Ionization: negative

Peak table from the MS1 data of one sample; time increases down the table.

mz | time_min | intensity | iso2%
199.858 | 17.49 | 4.8e1 | -
136.899 | 17.49 | 3.7e1 | -
803.539 | 17.49 | 2.5e1 | -
820.549 | 17.50 | 4.5e1 | -
1013.803 | 17.50 | 4.5e1 | -
574.439 | 17.50 | 2.6e1 | -
727.531 | 17.50 | 2.5e1 | -
1019.779 | 17.50 | 2.5e1 | -
891.679 | 17.50 | 1.5e1 | -
889.686 | 17.50 | 5.2e1 | -
873.684 | 17.50 | 3.4e1 | -
395.266 | 17.50 | 3.0e1 | -
1058.806 | 17.50 | 2.7e1 | -
1237.885 | 17.50 | 2.5e1 | -
904.714 | 17.50 | 2.2e1 | -
1052.842 | 17.50 | 2.1e1 | -
263.171 | 17.50 | 1.9e1 | -
1026.803 | 17.50 | 1.9e1 | -
1027.798 | 17.51 | 2.2e1 | -
1137.873 | 17.52 | 6.5e1 | -
1104.846 | 17.52 | 6.1e1 | -
993.769 | 17.52 | 5.1e1 | -
1164.882 | 17.52 | 3.1e1 | -
1237.913 | 17.52 | 2.7e1 | -
1023.815 | 17.52 | 2.2e1 | -
1041.782 | 17.52 | 2.2e1 | -
1259.871 | 17.52 | 2.0e1 | -
953.800 | 17.53 | 6.4e1 | -
1225.910 | 17.53 | 6.2e1 | -
101.935 | 17.53 | 6.0e1 | -
481.340 | 17.53 | 3.5e1 | -
925.239 | 17.53 | 3.2e1 | -
1009.780 | 17.53 | 2.5e1 | -
1191.875 | 17.53 | 2.1e1 | -
1155.848 | 17.54 | 5.1e1 | -
1253.907 | 17.54 | 3.7e1 | -
1338.027 | 17.54 | 3.2e1 | -
1067.792 | 17.54 | 3.1e1 | -
719.500 | 17.54 | 2.8e1 | -
1126.798 | 17.54 | 2.3e1 | -
914.712 | 17.54 | 2.2e1 | -
1118.854 | 17.55 | 6.4e1 | -
929.704 | 17.55 | 5.2e1 | -
1132.834 | 17.55 | 4.9e1 | -
1352.017 | 17.55 | 3.8e1 | 57
1438.003 | 17.55 | 3.1e1 | -
1006.777 | 17.55 | 2.5e1 | -
1157.854 | 17.56 | 5.7e1 | -
1227.894 | 17.56 | 3.6e1 | -
760.620 | 17.56 | 2.6e1 | -
1117.875 | 17.56 | 5.9e1 | -
993.798 | 17.56 | 3.9e1 | -
1440.026 | 17.56 | 3.0e1 | -
1170.815 | 17.56 | 2.7e1 | -
1256.919 | 17.56 | 2.3e1 | -
718.963 | 17.56 | 1.8e1 | -
846.623 | 17.57 | 5.6e1 | -
1077.817 | 17.57 | 4.9e1 | -
1163.862 | 17.57 | 4.2e1 | -
945.733 | 17.57 | 2.8e1 | -
1167.857 | 17.57 | 2.8e1 | -
791.559 | 17.57 | 2.2e1 | -
1296.952 | 17.57 | 2.1e1 | -
585.422 | 17.58 | 5.0e1 | -
125.932 | 17.58 | 3.2e1 | -
991.743 | 17.58 | 3.2e1 | -
1062.819 | 17.58 | 2.7e1 | -
999.801 | 17.59 | 5.8e1 | -
1179.865 | 17.59 | 5.4e1 | -
1070.763 | 17.59 | 4.0e1 | -
294.803 | 17.59 | 3.9e1 | -
1088.834 | 17.59 | 2.7e1 | -
1055.750 | 17.60 | 5.1e1 | -
1056.736 | 17.60 | 4.2e1 | -
1054.749 | 17.60 | 3.9e1 | -
221.867 | 17.60 | 3.4e1 | -
303.773 | 17.60 | 2.7e1 | -
1178.852 | 17.60 | 2.2e1 | -
1155.861 | 17.61 | 5.5e1 | -
130.937 | 17.61 | 5.4e1 | -
655.508 | 17.61 | 4.6e1 | -
219.868 | 17.61 | 4.4e1 | -
899.698 | 17.61 | 3.7e1 | -
1113.836 | 17.61 | 2.7e1 | -
1212.883 | 17.61 | 4.9e1 | -
923.721 | 17.61 | 4.4e1 | -
207.870 | 17.61 | 4.1e1 | -
1181.848 | 17.61 | 3.3e1 | -
700.506 | 17.61 | 3.2e1 | -
1085.820 | 17.61 | 3.0e1 | -
1267.892 | 17.61 | 2.5e1 | -
987.806 | 17.62 | 4.6e1 | -
871.675 | 17.62 | 3.3e1 | -
977.780 | 17.62 | 2.7e1 | -
438.354 | 17.62 | 2.6e1 | -
132.931 | 17.62 | 2.6e1 | -
1013.818 | 17.63 | 5.1e1 | -
1159.880 | 17.63 | 3.9e1 | -
1069.767 | 17.64 | 5.5e1 | -
1011.810 | 17.64 | 5.4e1 | -
759.621 | 17.64 | 4.9e1 | -
1066.753 | 17.64 | 4.9e1 | -
1162.871 | 17.64 | 4.8e1 | -
1156.849 | 17.64 | 4.7e1 | -
1160.854 | 17.64 | 3.6e1 | -
846.640 | 17.64 | 3.5e1 | -
1282.937 | 17.64 | 2.9e1 | -
927.701 | 17.64 | 2.3e1 | -
1115.845 | 17.65 | 4.9e1 | -
125.908 | 17.65 | 4.6e1 | -
1143.853 | 17.65 | 4.6e1 | -
873.649 | 17.65 | 4.4e1 | -
764.574 | 17.65 | 3.1e1 | -
480.333 | 17.65 | 2.9e1 | -
1015.839 | 17.65 | 2.0e1 | -
982.794 | 17.66 | 5.2e1 | -
1035.785 | 17.66 | 5.2e1 | -
1101.818 | 17.66 | 4.6e1 | -
1439.021 | 17.66 | 3.3e1 | -
773.583 | 17.66 | 3.2e1 | -
883.687 | 17.66 | 2.6e1 | -
983.808 | 17.67 | 5.2e1 | -
1132.841 | 17.67 | 4.8e1 | -
1225.917 | 17.67 | 4.8e1 | -
785.435 | 17.67 | 3.9e1 | -
1165.844 | 17.67 | 3.4e1 | -
1175.882 | 17.67 | 3.0e1 | -
978.754 | 17.67 | 2.8e1 | -
1070.782 | 17.67 | 5.2e1 | -
1130.825 | 17.67 | 3.8e1 | -
1014.790 | 17.67 | 3.7e1 | -
1062.811 | 17.67 | 3.2e1 | -
1095.865 | 17.67 | 2.8e1 | -
527.436 | 17.67 | 2.7e1 | -
1059.803 | 17.67 | 2.6e1 | -
943.722 | 17.68 | 4.7e1 | -
995.773 | 17.68 | 3.9e1 | -
1109.815 | 17.68 | 3.7e1 | -
1153.859 | 17.68 | 3.5e1 | -
807.616 | 17.68 | 3.5e1 | -
717.565 | 17.68 | 3.1e1 | -
1209.899 | 17.68 | 2.9e1 | -
628.459 | 17.68 | 2.8e1 | -
954.798 | 17.68 | 2.4e1 | -
958.714 | 17.68 | 2.0e1 | -
1123.856 | 17.69 | 6.6e1 | -
1079.773 | 17.69 | 5.6e1 | -
987.820 | 17.69 | 3.8e1 | -
199.854 | 17.69 | 3.5e1 | -
714.518 | 17.69 | 3.4e1 | -
1155.848 | 17.70 | 5.7e1 | -
713.526 | 17.70 | 4.9e1 | -
1081.781 | 17.70 | 3.7e1 | -
1037.793 | 17.70 | 3.3e1 | -
1438.022 | 17.70 | 3.1e1 | -
1137.865 | 17.71 | 6.5e1 | -
1132.864 | 17.71 | 5.3e1 | -
467.345 | 17.71 | 4.3e1 | -
1240.920 | 17.71 | 4.1e1 | -
263.166 | 17.71 | 2.0e1 | -
629.470 | 17.72 | 5.5e1 | -
395.271 | 17.72 | 3.5e1 | -
1127.830 | 17.72 | 3.4e1 | -
1171.842 | 17.72 | 3.3e1 | -
705.476 | 17.72 | 3.0e1 | -
890.701 | 17.72 | 2.9e1 | -
1053.771 | 17.72 | 2.7e1 | -
711.529 | 17.72 | 6.4e1 | -
953.798 | 17.72 | 6.2e1 | -
998.795 | 17.72 | 6.2e1 | -
759.606 | 17.72 | 6.0e1 | -
889.671 | 17.72 | 6.0e1 | -
1175.857 | 17.72 | 3.8e1 | -
789.593 | 17.72 | 3.8e1 | -
909.738 | 17.72 | 3.6e1 | -
925.237 | 17.72 | 3.0e1 | -
941.758 | 17.72 | 2.8e1 | -
984.795 | 17.72 | 2.6e1 | -
1199.960 | 17.72 | 2.4e1 | -
1297.931 | 17.72 | 2.4e1 | -
453.336 | 17.72 | 2.4e1 | -
763.580 | 17.73 | 6.1e1 | -
1094.863 | 17.73 | 3.6e1 | -
995.798 | 17.73 | 3.6e1 | -
1014.805 | 17.73 | 3.3e1 | -
982.791 | 17.74 | 5.6e1 | -
899.683 | 17.74 | 5.2e1 | -
1211.916 | 17.74 | 4.9e1 | -
1198.922 | 17.74 | 4.7e1 | -
796.423 | 17.74 | 4.5e1 | -
993.778 | 17.74 | 4.0e1 | -
1351.994 | 17.74 | 3.5e1 | -
788.587 | 17.74 | 3.2e1 | -
1110.838 | 17.74 | 2.5e1 | -
1162.890 | 17.75 | 5.8e1 | -
814.420 | 17.75 | 4.9e1 | -
1035.799 | 17.75 | 4.7e1 | -
1146.853 | 17.75 | 4.6e1 | -
627.445 | 17.75 | 4.5e1 | -
125.933 | 17.75 | 3.0e1 | -
